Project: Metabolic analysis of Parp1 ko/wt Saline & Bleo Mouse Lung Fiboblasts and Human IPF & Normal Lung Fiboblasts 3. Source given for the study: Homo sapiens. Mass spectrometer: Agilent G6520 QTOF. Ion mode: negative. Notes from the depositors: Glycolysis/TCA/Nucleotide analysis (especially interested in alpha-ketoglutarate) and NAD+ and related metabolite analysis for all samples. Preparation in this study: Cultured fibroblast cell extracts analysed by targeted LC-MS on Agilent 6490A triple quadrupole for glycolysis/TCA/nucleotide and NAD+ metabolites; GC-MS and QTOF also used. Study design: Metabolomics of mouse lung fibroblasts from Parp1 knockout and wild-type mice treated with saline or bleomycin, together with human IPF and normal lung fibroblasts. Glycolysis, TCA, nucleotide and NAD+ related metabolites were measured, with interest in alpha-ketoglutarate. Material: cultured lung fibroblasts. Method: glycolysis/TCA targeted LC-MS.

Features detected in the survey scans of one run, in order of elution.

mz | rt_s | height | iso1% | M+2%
138.019 | 473 | 7.6e2 | - | -
235.180 | 474 | 8.2e2 | - | -
156.991 | 474 | 6.9e2 | - | -
250.042 | 474 | 6.2e2 | - | -
121.034 | 475 | 1.3e3 | - | -
289.105 | 475 | 8.6e2 | - | -
469.360 | 475 | 6.2e2 | - | -
279.228 | 475 | 6.2e2 | - | -
116.971 | 476 | 1.4e3 | - | -
177.042 | 476 | 8.4e2 | - | -
263.049 | 476 | 8.1e2 | - | -
1034.991 | 476 | 7.1e2 | - | -
151.041 | 477 | 1.0e3 | - | -
183.004 | 477 | 1.0e3 | - | -
239.074 | 477 | 7.4e2 | - | -
1153.712 | 477 | 6.7e2 | - | -
309.113 | 478 | 1.1e3 | - | -
305.018 | 478 | 1.0e3 | - | -
299.001 | 478 | 9.8e2 | - | -
415.227 | 478 | 7.2e2 | - | -
673.251 | 478 | 6.0e2 | - | -
157.085 | 478 | 6.0e2 | - | -
113.021 | 479 | 7.1e2 | - | -
242.079 | 480 | 1.3e3 | - | -
209.072 | 480 | 7.7e2 | - | -
351.033 | 481 | 1.1e3 | - | -
211.096 | 481 | 1.1e3 | - | -
347.087 | 481 | 8.8e2 | - | -
133.992 | 482 | 5.9e2 | - | -
208.071 | 483 | 1.5e3 | - | -
121.031 | 483 | 1.3e3 | - | -
152.932 | 483 | 8.8e2 | - | -
1050.060 | 484 | 9.6e2 | - | -
361.089 | 484 | 7.6e2 | - | -
185.117 | 484 | 7.4e2 | - | -
159.103 | 484 | 7.0e2 | - | -
379.248 | 485 | 1.4e3 | - | -
127.087 | 485 | 8.2e2 | - | -
174.987 | 485 | 8.1e2 | - | -
246.131 | 485 | 6.9e2 | - | -
884.014 | 485 | 6.3e2 | - | -
331.190 | 486 | 1.0e3 | - | -
243.168 | 486 | 7.1e2 | - | -
230.140 | 486 | 7.0e2 | - | -
223.019 | 486 | 6.8e2 | - | -
233.091 | 487 | 1.2e3 | - | -
303.230 | 487 | 8.2e2 | - | -
173.042 | 487 | 8.1e2 | - | -
281.246 | 488 | 1.4e3 | - | -
233.095 | 488 | 1.1e3 | - | -
150.935 | 488 | 8.1e2 | - | -
709.940 | 488 | 7.8e2 | - | -
340.994 | 488 | 6.9e2 | - | -
664.416 | 489 | 1.1e3 | 43 | -
199.133 | 489 | 6.5e2 | - | -
386.101 | 490 | 1.3e3 | - | -
346.088 | 490 | 1.2e3 | - | -
331.186 | 490 | 1.0e3 | - | -
365.070 | 490 | 9.0e2 | - | -
177.040 | 490 | 7.3e2 | - | -
392.184 | 491 | 1.1e3 | - | -
583.849 | 491 | 8.8e2 | - | -
176.987 | 492 | 1.2e3 | - | -
271.086 | 492 | 8.9e2 | - | -
235.178 | 493 | 9.9e2 | - | -
225.079 | 493 | 6.4e2 | - | -
185.115 | 494 | 1.0e3 | - | -
271.209 | 494 | 1.0e3 | - | -
984.996 | 494 | 6.8e2 | - | -
1036.058 | 494 | 6.4e2 | - | -
333.091 | 495 | 9.8e2 | - | -
179.056 | 495 | 7.8e2 | - | -
659.335 | 495 | 7.5e2 | - | -
209.069 | 496 | 7.3e2 | - | -
303.231 | 496 | 6.8e2 | - | -
242.076 | 497 | 8.8e2 | - | -
353.121 | 497 | 7.1e2 | - | -
192.956 | 497 | 6.5e2 | - | -
557.309 | 497 | 6.5e2 | - | -
130.085 | 498 | 1.6e3 | - | -
189.125 | 498 | 6.9e2 | - | -
271.204 | 499 | 1.0e3 | - | -
357.929 | 499 | 9.1e2 | - | -
174.991 | 499 | 7.6e2 | - | -
298.996 | 499 | 7.6e2 | - | -
150.936 | 499 | 7.2e2 | - | -
265.148 | 499 | 6.0e2 | - | -
825.573 | 499 | 5.9e2 | - | -
235.182 | 500 | 1.4e3 | - | -
187.093 | 500 | 1.2e3 | - | -
823.559 | 500 | 9.7e2 | - | -
215.162 | 500 | 8.4e2 | - | -
211.068 | 500 | 8.1e2 | - | -
864.572 | 500 | 8.1e2 | - | -
820.544 | 501 | 1.6e3 | 38 | -
284.265 | 501 | 1.6e3 | - | -
159.101 | 501 | 1.6e3 | - | -
185.120 | 501 | 1.2e3 | - | -
199.166 | 501 | 6.0e2 | - | -
164.069 | 502 | 9.2e2 | - | -
